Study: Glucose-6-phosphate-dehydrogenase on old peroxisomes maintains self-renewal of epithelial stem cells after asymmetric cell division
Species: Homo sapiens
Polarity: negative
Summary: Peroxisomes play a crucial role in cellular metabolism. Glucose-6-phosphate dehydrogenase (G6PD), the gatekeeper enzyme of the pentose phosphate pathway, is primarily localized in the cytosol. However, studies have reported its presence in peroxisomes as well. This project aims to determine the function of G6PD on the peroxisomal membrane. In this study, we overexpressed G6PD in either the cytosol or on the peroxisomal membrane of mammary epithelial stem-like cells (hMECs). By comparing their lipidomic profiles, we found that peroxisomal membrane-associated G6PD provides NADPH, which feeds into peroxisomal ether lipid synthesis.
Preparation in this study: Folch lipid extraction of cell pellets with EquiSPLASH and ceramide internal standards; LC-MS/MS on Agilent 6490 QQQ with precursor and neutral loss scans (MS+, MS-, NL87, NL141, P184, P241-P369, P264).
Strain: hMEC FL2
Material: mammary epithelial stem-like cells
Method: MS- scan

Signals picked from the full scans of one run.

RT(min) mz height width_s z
0.65 456.100 4.9e3 14 -
0.65 591.000 2.2e3 25 -
0.70 431.000 3.8e3 11 -
1.12 404.000 1.1e3 20 -
2.43 455.000 1.0e3 53 -
2.76 572.400 2.0e3 22 -
2.80 574.300 7.9e3 25 1
2.85 574.400 1.1e4 34 -
2.85 553.300 1.9e3 42 -
2.85 641.300 1.3e3 45 -
2.94 486.300 7.9e3 34 1
2.94 621.300 6.2e2 22 -
2.94 599.200 5.4e2 31 -
2.99 484.300 1.7e3 36 -
3.92 574.400 8.3e2 20 -
4.72 485.300 6.9e2 14 -
4.86 400.200 6.3e2 17 -
4.91 408.300 3.9e3 22 -
15.94 831.700 1.5e3 22 -
16.31 830.400 4.6e2 22 -
16.92 856.700 3.9e3 20 -
17.01 859.700 2.9e3 25 1
18.69 520.800 7.4e2 53 -
19.91 400.800 4.0e2 25 -
22.06 453.000 4.0e2 17 -
22.71 400.800 7.4e2 22 -
24.39 520.800 1.2e3 17 -
25.28 402.000 7.2e2 25 -
25.38 451.000 4.5e2 17 -
25.84 451.000 4.4e2 17 -
26.50 520.800 9.7e2 22 -
26.68 480.000 6.9e2 34 -
